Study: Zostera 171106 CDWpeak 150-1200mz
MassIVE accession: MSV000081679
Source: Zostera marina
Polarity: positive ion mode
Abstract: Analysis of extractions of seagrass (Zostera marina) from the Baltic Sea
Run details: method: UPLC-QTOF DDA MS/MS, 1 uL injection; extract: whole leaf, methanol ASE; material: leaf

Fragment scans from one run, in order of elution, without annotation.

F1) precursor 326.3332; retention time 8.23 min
285.165 88
285.102 317
245.882 351
245.871 94
244.893 115
244.880 80
243.885 999
215.890 171

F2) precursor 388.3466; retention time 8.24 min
370.398 128
369.393 999
351.385 71
339.385 37
339.371 21
296.332 157

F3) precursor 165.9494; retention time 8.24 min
166.120 20
166.096 8
166.082 23
166.072 9
165.982 999
165.127 28
165.104 9
165.074 19
165.065 42

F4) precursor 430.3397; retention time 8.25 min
312.299 174
311.295 999

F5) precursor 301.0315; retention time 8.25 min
284.296 800
283.188 623
268.226 494
265.200 541
261.111 999
242.165 753
217.885 505
196.058 705
167.983 611
157.046 541

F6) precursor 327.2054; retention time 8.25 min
285.102 542
245.881 999
244.886 338
243.887 548

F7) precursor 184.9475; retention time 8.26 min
173.087 806
165.096 806
160.111 999

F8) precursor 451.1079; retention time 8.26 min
432.158 243
413.272 702
411.713 258
382.796 282
371.165 931
371.152 999
371.000 336
269.123 307
199.131 253
157.096 239

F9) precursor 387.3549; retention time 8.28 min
370.397 36
369.390 257
368.389 999
351.383 22
350.379 80
338.389 27
338.375 23
324.363 31

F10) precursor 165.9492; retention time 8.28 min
166.126 46
166.118 10
166.085 42
165.982 999
165.131 31
165.115 6
165.069 105
165.041 9

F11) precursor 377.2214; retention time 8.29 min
286.233 78
285.222 999
267.207 264
201.163 258
199.156 67
187.160 72
175.147 74
173.131 126
171.115 79
169.104 89

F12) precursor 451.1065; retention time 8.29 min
414.275 224
413.285 167
413.258 105
409.068 92
371.188 109
371.166 999
363.223 87
355.154 83
289.146 226
221.123 106

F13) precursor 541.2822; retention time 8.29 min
527.355 351
502.251 473
461.166 470
461.149 999
446.368 686
446.344 382
433.201 351
379.208 473
245.134 344
199.129 861

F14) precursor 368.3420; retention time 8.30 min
338.387 444
331.223 262
329.159 385
325.331 167
324.327 999
309.232 150
269.262 142
268.269 744
268.256 506
239.142 168

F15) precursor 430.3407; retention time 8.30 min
393.298 20
349.136 21
312.299 195
311.295 999
310.275 21

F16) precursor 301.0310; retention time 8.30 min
286.219 999
284.290 480
263.121 509
219.884 751
217.892 459
191.179 491
176.908 783
173.126 658
167.107 751
161.142 522

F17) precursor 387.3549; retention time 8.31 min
369.393 326
368.389 999
350.385 146
350.367 30
338.384 93
324.360 38
316.227 27
310.357 24
297.332 24
296.334 45

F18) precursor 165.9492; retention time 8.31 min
166.132 21
166.120 82
166.099 14
166.080 36
166.066 31
165.982 999
165.132 39
165.095 11
165.069 112

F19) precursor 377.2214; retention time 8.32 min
339.254 371
339.241 999
339.176 421
339.160 322
339.146 230
335.169 216
316.249 212
297.209 195
297.192 482
176.109 210

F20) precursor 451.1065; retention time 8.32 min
413.262 999
389.193 577
371.161 587
369.104 440
350.024 358
332.167 541
317.182 452
289.148 533
288.156 930
189.045 477

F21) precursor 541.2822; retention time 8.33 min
522.466 366
486.383 347
462.152 271
461.157 811
461.143 303
446.367 262
297.112 433
283.264 295
215.073 271
199.131 999

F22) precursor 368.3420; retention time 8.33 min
368.341 349
330.154 256
329.152 494
328.084 384
327.082 809
327.063 238
324.328 381
268.278 380
268.262 999
215.187 263

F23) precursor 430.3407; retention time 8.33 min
312.309 43
312.298 131
311.295 999

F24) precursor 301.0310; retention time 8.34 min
261.231 134
255.208 296
245.929 110
221.074 100
220.004 108
191.105 124
174.133 145
173.133 999
171.025 143
160.123 112

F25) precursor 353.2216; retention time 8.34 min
318.239 58
313.213 52
272.877 81
262.219 116
261.222 999
254.868 119
243.212 152
173.135 84
161.131 55
159.116 57

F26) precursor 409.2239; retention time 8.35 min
394.405 503
371.158 202
329.213 139
234.164 301
222.157 148
221.154 999
203.145 191
175.110 190
165.091 334
157.102 140

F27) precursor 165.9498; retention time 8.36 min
154.048 799
152.031 799
151.156 999

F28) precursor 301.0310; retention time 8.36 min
291.206 999
286.221 591
285.213 357
282.314 296
282.285 447
261.107 482
260.960 296
221.056 289
194.985 289
173.136 852

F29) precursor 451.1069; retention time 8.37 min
444.270 246
413.268 527
373.109 207
371.173 384
371.157 999
369.108 211
286.200 218
248.054 281
229.873 242
219.212 242

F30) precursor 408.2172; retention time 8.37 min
394.409 541
371.168 722
369.391 204
368.388 189
329.214 201
320.232 204
313.217 302
234.161 307
221.152 999
203.141 229

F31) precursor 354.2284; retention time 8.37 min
314.218 432
313.237 160
313.213 999
295.890 103
273.893 110
272.882 332
272.873 105
261.223 446
256.899 113
254.865 325

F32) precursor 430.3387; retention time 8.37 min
312.301 144
312.285 33
311.295 999

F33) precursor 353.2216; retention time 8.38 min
315.228 99
314.221 128
314.211 74
313.213 999
311.187 76
272.880 158
261.224 250
261.214 121
254.867 179
175.126 76

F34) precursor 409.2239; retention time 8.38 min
394.402 675
391.296 492
391.269 218
372.194 238
371.179 950
371.159 999
293.136 274
285.136 268
221.154 226
157.098 243

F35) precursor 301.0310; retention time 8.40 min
287.115 392
284.299 321
277.937 294
261.179 999
259.137 402
255.088 276
233.159 321
211.064 303
193.085 267
175.147 330

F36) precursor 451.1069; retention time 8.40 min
414.180 101
413.293 124
413.271 235
372.171 268
371.167 999
363.124 101
351.223 101
330.175 103
327.195 109
227.061 115

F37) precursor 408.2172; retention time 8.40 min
371.176 323
371.166 999
369.116 257
368.395 815
287.134 356
285.127 349
265.221 402
234.160 319
213.041 314
175.114 319

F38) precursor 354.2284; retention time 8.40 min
338.379 614
315.243 161
315.227 155
313.219 999
295.900 225
272.886 393
262.224 146
255.867 144
254.877 165
163.151 159

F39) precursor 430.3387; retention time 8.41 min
430.339 24
412.290 86
312.297 225
311.294 999

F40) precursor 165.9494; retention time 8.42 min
166.121 7
166.088 21
166.079 32
166.070 20
165.982 999
165.166 8
165.125 28
165.069 80
165.049 11
165.042 5

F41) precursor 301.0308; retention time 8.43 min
270.148 530
268.976 418
264.213 834
264.198 413
261.218 347
260.962 999
240.139 581
233.183 367
218.887 887
185.120 623

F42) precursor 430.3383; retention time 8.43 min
430.332 31
412.290 24
312.300 154
311.295 999
310.289 25

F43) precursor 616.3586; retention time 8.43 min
523.464 574
409.286 621
352.249 907
337.275 753
247.172 577
221.151 619
197.132 591
195.117 661
160.084 732
159.119 999

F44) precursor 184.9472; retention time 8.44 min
181.923 723
171.070 999
167.102 654
165.040 965
155.092 689

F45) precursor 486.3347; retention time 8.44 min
486.328 999
450.426 386
447.260 406
445.294 355
445.272 326
408.136 395
367.106 500
367.094 487
366.150 321
366.109 547

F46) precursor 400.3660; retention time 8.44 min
383.410 225
382.404 999
364.397 84
352.395 76
338.383 21
284.267 50
283.263 383

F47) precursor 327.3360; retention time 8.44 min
285.108 35
270.197 39
269.193 162
269.183 50
246.880 50
245.880 287
244.883 79
243.886 73
188.115 75
187.111 999

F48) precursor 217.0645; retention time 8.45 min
199.053 108
198.083 57
178.955 92
178.944 158
177.947 65
177.157 107
176.953 990
175.081 66
174.956 999
156.073 119

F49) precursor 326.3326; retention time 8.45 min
285.166 43
285.096 95
269.193 141
269.182 82
245.881 219
244.887 55
243.883 594
215.890 55
188.114 52
187.112 999

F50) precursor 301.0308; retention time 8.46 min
286.229 623
262.173 950
262.153 999
240.227 688
231.186 688
231.090 639
219.012 639
217.877 662
209.145 672
177.137 770

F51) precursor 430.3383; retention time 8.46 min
312.299 148
311.294 999
310.285 40

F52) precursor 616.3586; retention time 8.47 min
299.202 706
249.155 555
221.152 999
209.131 513
203.138 408
197.131 472
181.126 453
172.123 469
160.083 585
157.100 607

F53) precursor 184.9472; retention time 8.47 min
169.103 573
167.139 442
165.085 442
165.070 622
155.084 999
154.038 393
152.078 442

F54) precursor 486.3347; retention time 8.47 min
452.502 552
448.175 485
447.070 466
445.332 447
385.808 533
367.116 742
365.152 999
312.302 590
233.033 504
150.126 533

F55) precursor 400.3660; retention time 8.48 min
383.408 283
382.404 999
364.393 99
352.395 25
352.376 23
311.297 26
296.294 21
284.267 71
283.263 498

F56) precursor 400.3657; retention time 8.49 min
384.434 23
384.415 45
383.428 31
383.407 255
382.404 999
364.393 84
352.395 51
311.302 25
284.267 70
283.263 611

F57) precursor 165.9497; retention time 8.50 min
165.953 799
155.978 999

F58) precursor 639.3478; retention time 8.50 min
622.411 244
621.388 318
582.379 252
582.359 370
581.368 999
581.344 271
564.357 288
563.363 325
563.343 268
283.265 687

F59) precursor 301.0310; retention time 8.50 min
271.278 999
256.081 980
245.181 641
244.973 641
244.182 566
217.894 949
187.154 641
177.165 584
173.132 792
162.972 584

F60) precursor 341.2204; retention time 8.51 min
302.076 133
302.065 32
301.075 999
298.276 27
298.266 22
263.231 23
240.232 79

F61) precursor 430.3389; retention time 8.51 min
312.299 208
311.295 999
310.278 24

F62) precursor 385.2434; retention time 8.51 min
369.387 260
368.392 999
367.361 107
350.378 121
343.229 105
325.332 142
324.326 407
324.310 176
296.329 74
269.248 120

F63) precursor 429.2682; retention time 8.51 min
312.299 167
311.295 999
310.285 21
309.280 196

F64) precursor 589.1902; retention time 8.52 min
545.244 246
487.225 219
391.097 253
373.142 272
358.087 265
313.277 321
280.262 338
264.276 369
263.258 250
262.249 999

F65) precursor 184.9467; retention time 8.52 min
171.117 999

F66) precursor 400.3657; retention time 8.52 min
383.406 171
382.405 598
364.393 60
352.390 36
315.161 33
311.286 38
284.266 123
283.264 999
185.080 117
157.014 33

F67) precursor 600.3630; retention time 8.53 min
326.224 113
243.136 112
234.164 110
223.148 149
221.153 999
210.137 109
203.140 160
185.134 142
183.119 164
165.092 313

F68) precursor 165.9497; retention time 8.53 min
155.975 999

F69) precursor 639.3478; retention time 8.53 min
621.407 310
621.390 325
582.374 420
582.353 259
581.374 999
581.342 663
564.349 267
563.353 906
547.338 348
283.264 784

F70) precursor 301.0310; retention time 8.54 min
283.202 873
264.057 802
263.248 675
259.934 999
257.119 633
228.883 591
223.160 760
210.151 647
189.132 647
163.118 858

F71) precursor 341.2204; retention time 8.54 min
341.218 33
302.082 157
301.145 26
301.075 999
298.277 32
240.233 120

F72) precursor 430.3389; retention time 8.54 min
430.345 39
313.301 21
312.297 161
311.294 999

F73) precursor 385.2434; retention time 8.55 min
369.390 891
368.395 753
368.381 999
367.336 218
344.244 189
343.134 225
324.346 183
324.336 481
324.319 390
269.252 239

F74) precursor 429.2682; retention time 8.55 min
429.267 25
312.297 162
311.294 999
310.280 22
309.276 97

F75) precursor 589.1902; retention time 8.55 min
570.509 126
455.199 126
394.968 124
280.266 203
278.292 141
263.258 315
262.253 999
241.012 112
228.133 129
187.142 119

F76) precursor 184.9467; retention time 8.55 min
173.084 239
170.117 293
169.155 206
168.137 391
167.150 320
167.142 999
165.043 260
156.081 391
153.033 217
150.980 250

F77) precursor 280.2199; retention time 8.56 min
264.239 151
263.236 999
246.229 100
245.225 683
189.163 42
179.179 43
175.148 48
165.163 54
163.147 50
161.132 60

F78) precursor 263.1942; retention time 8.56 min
246.229 121
245.227 999
203.181 36
189.164 72
175.148 143
165.163 93
163.148 115
161.130 94
151.146 55

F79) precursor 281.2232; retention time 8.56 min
264.240 201
263.236 999
246.229 132
245.226 699
179.179 54
175.147 49
165.163 56
163.147 53
161.130 51
151.147 36

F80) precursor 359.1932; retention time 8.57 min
342.332 441
172.114 999

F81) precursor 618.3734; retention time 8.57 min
618.372 229
311.335 284
233.154 434
225.162 455
221.155 999
209.129 236
184.124 301
173.129 270
161.098 253
159.111 246

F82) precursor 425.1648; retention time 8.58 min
405.793 98
366.208 117
366.193 162
365.194 456
325.182 187
324.319 175
314.264 86
311.292 157
309.280 999
239.150 92

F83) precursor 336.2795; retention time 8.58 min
321.322 108
320.303 205
319.300 999
303.310 89
301.290 659
297.242 109
172.119 107
163.146 115
161.133 95
156.142 88

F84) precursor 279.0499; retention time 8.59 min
264.241 185
263.237 999
246.228 91
245.227 636
217.198 49
189.162 49
179.177 77
175.149 61
165.162 50
161.134 64

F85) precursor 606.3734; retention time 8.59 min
592.275 664
591.598 524
549.254 769
467.386 528
447.185 544
310.318 999
310.302 794
309.330 512
282.277 966
262.250 905

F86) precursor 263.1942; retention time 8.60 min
245.229 999
226.003 308
224.982 345
224.894 331
224.181 367
211.147 654
193.104 404
184.032 999
184.023 539
183.174 316

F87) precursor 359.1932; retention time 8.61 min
359.240 999
359.125 14
358.271 8
358.253 5

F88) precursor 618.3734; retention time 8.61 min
585.374 635
577.305 358
525.361 419
341.310 358
341.262 999
313.095 506
225.158 435
225.147 354
185.137 735
175.149 364

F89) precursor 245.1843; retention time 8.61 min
245.188 999
229.190 518
226.189 475
207.037 452
204.194 406
202.122 345
187.067 367
187.001 436
163.141 360
161.136 574

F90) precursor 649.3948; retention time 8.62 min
634.651 184
627.828 81
512.281 84
465.230 82
447.217 81
410.416 94
363.206 77
323.249 99
285.195 112
184.072 999

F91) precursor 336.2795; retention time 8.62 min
322.322 33
319.290 37
303.307 33
303.295 31
301.295 46
298.275 95
298.250 99
298.232 63
297.240 999
215.888 32

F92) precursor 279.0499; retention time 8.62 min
273.783 224
263.246 517
263.235 526
245.226 999
240.979 235
238.977 402
201.045 946
165.164 201
156.143 247

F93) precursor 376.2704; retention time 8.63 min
376.273 842
363.317 502
339.149 704
335.173 737
256.231 556
213.162 528
209.129 999
184.133 461
169.099 676
161.131 647

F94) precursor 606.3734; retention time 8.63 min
592.578 581
497.354 403
494.812 470
467.390 487
359.095 663
310.318 395
299.311 477
283.265 447
282.279 999
195.066 529

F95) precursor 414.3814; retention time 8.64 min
398.425 24
397.425 231
396.420 999
378.410 66
366.412 53

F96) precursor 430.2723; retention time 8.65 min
312.298 219
311.295 999

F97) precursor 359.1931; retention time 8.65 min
187.009 415
185.010 999

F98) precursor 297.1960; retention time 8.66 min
290.197 234
283.256 321
262.160 408
260.880 256
258.274 270
257.189 235
256.271 619
256.259 999
215.897 238
215.889 461

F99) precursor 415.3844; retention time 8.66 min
398.424 29
397.424 322
396.421 999
379.416 24
378.412 81
366.413 62

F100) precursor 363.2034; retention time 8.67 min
349.284 612
325.233 879
325.207 626
325.177 586
307.261 612
255.186 693
251.172 639
243.031 999
203.051 973
195.130 945

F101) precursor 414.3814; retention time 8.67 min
398.427 31
397.424 244
396.419 999
378.411 71
366.410 59

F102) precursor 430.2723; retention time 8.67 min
312.298 169
311.295 999
310.281 32

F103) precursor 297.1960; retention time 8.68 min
292.692 218
271.176 379
258.273 268
257.079 202
256.272 356
256.261 999
237.160 217
217.883 250
215.893 568
215.022 429

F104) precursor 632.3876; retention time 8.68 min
447.281 503
407.260 531
310.312 531
301.228 606
264.258 999
264.243 621
221.169 643
221.144 783
208.137 531
181.122 513

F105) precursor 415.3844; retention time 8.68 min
398.425 41
397.424 286
396.421 999
378.410 59
366.410 55
352.397 24

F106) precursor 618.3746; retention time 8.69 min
539.376 309
538.369 790
395.262 186
365.251 187
353.247 285
352.241 724
288.203 222
287.202 999
234.161 235
221.155 664

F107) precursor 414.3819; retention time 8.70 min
398.431 30
397.424 200
396.420 999
379.411 24
378.416 55
378.395 22
366.408 67

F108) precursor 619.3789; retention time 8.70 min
539.376 233
538.368 708
365.251 161
353.244 239
352.241 700
288.206 213
287.201 999
234.161 237
221.154 518
163.112 133

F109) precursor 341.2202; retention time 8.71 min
302.079 179
301.076 999
240.227 30

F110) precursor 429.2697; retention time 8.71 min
429.266 34
410.430 22
312.300 128
311.295 999
310.293 32
310.280 33
309.290 38
309.276 92

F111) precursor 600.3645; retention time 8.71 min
255.172 588
221.156 999
203.140 630
199.147 631
197.134 753
195.119 613
173.134 646
171.117 762
165.089 685
157.101 991

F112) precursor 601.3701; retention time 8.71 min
601.379 698
352.229 249
233.151 365
221.154 999
209.132 407
197.128 284
171.115 301
159.117 420
157.101 387
157.094 262

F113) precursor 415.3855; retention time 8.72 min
398.429 72
397.425 308
396.420 999
379.410 43
378.409 99
374.310 77
374.290 25
367.413 31
366.411 65
297.289 24

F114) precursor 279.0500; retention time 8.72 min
261.220 999
243.205 346
237.187 332
223.172 365
209.154 685
195.140 392
187.149 499
177.126 302
173.132 557
151.148 322

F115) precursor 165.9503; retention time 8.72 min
166.127 31
166.118 14
166.082 25
166.073 16
165.982 999
165.138 12
165.128 42
165.120 18
165.092 14
165.069 97

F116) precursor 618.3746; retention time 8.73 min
539.362 227
538.374 559
538.353 270
365.243 251
353.245 220
352.241 700
325.221 167
287.199 999
225.151 202
221.153 355

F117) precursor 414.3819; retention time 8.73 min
398.429 28
397.425 235
396.421 999
378.417 44
378.402 28
374.303 83
366.413 69
297.277 23
225.043 23

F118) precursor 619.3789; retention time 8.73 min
539.361 333
538.372 804
538.354 328
365.242 271
352.241 919
287.202 999
247.166 404
221.160 360
221.149 481
181.126 288
